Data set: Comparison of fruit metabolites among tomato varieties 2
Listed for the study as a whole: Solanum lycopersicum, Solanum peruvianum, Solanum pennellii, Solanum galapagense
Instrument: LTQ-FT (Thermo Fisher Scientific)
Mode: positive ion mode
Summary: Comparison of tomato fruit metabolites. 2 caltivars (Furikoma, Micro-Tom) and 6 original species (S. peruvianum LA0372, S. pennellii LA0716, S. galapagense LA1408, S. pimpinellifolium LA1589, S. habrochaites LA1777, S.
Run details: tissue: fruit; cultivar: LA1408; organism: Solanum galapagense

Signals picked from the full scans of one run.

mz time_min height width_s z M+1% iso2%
540.611 13.43 3.9e4 105 - - -
379.160 13.43 3.4e4 7 - - -
249.206 13.43 3.1e4 29 - - -
267.144 13.43 2.5e4 11 - - -
266.232 13.43 2.3e4 20 - - -
610.273 13.50 2.4e4 114 - - -
224.186 13.50 8.9e3 59 - - -
376.042 13.53 1.8e4 11 - - -
198.185 13.53 9.8e3 7 - - -
209.128 13.55 3.0e4 7 - - -
443.238 13.55 2.3e4 9 - - -
811.435 13.55 6.1e3 32 - - -
1147.089 13.58 9.9e3 9 - - -
383.144 13.61 2.9e4 7 - - -
298.114 13.64 4.1e4 9 - - -
142.097 13.64 2.7e4 21 - - -
198.185 13.67 1.1e4 7 - - -
650.221 13.70 6.6e4 7 - - -
336.311 13.70 1.5e4 7 - - -
610.294 13.70 1.0e4 95 - - -
380.148 13.73 7.0e4 5 - - -
325.149 13.73 2.8e4 7 - - -
355.102 13.73 1.2e4 7 - - -
1102.663 13.73 4.9e3 13 - - -
370.153 13.76 1.7e4 12 - - -
239.212 13.76 9.8e3 32 - - -
269.810 13.76 7.9e3 14 - - -
142.097 13.79 2.8e4 14 - - -
166.086 13.79 1.3e4 9 - - -
252.217 13.79 1.2e4 43 - - -
240.134 13.82 3.5e4 7 - - -
143.118 13.82 1.1e4 19 - - -
810.445 13.82 4.9e3 12 - - -
249.206 13.85 2.7e4 7 1 22 -
325.113 13.85 1.2e4 26 - - -
236.114 13.85 6.3e3 35 - - -
235.165 13.85 4.4e3 14 - - -
236.184 13.88 3.6e4 32 - - -
551.351 13.88 8.5e3 11 - - -
294.264 13.91 2.3e4 23 - - -
609.298 13.91 8.2e3 114 - - -
379.042 13.91 6.0e3 21 - - -
248.186 13.97 2.7e4 7 - - -
625.803 14.00 3.6e4 9 2 48 -
272.095 14.00 3.6e4 9 - - -
266.232 14.00 2.1e4 36 - - -
540.946 14.02 3.1e4 28 - - -
198.185 14.02 1.3e4 21 - - -
207.159 14.02 1.1e4 42 - - -
215.850 14.05 8.8e3 12 - - -
1124.675 14.05 8.0e3 11 - - -
249.206 14.09 3.3e4 38 - - -
346.149 14.09 1.6e4 19 - - -
382.029 14.09 1.0e4 76 - - -
207.113 14.12 3.6e4 14 - - -
198.185 14.12 1.4e4 21 - - -
1118.720 14.12 1.2e4 32 - - -
812.417 14.12 9.1e3 82 - - -
166.086 14.15 5.3e4 7 - - -
811.917 14.15 3.1e4 381 - - -
378.042 14.15 7.3e3 26 - - -
818.911 14.18 1.3e4 39 - - -
466.170 14.23 3.7e4 7 - - -
207.115 14.23 1.8e4 7 - - -
166.087 14.26 6.9e4 7 - - -
414.284 14.26 5.5e4 9 - - -
610.209 14.26 2.1e4 9 - - -
207.107 14.29 7.5e3 14 - - -
612.207 14.32 1.1e4 29 - - -
376.041 14.38 1.6e4 18 - - -
1101.659 14.38 8.0e3 56 - - -
302.105 14.40 6.7e4 8 - - -
462.160 14.40 1.9e4 9 - - -
272.095 14.43 5.0e4 8 - - -
312.130 14.46 4.4e4 6 - - -
142.097 14.46 3.4e4 24 - - -
239.212 14.46 1.0e4 35 - - -
309.997 14.48 1.4e4 78 - - -
143.118 14.48 1.1e4 19 - - -
198.185 14.51 1.5e4 19 - - -
236.184 14.53 3.2e4 9 - - -
462.160 14.53 2.1e4 17 - - -
1140.651 14.53 6.9e3 21 - - -
377.041 14.56 5.1e4 86 - - -
308.000 14.56 1.2e4 145 - - -
249.206 14.58 2.6e4 6 - - -
294.264 14.58 2.6e4 33 - - -
611.286 14.58 2.6e4 374 - - -
332.116 14.58 2.3e4 6 - - -
381.035 14.58 1.7e4 90 - - -
810.933 14.58 9.2e3 75 - - -
391.284 14.61 1.2e4 58 - - -
382.029 14.64 1.0e4 42 - - -
379.038 14.67 5.1e4 241 - - -
266.232 14.67 2.5e4 36 - - -
469.353 14.70 1.9e4 22 - - -
376.042 14.70 1.6e4 14 - - -
610.294 14.70 1.1e4 65 - - -
379.043 14.70 4.2e3 17 - - -
249.206 14.73 3.1e4 14 - - -
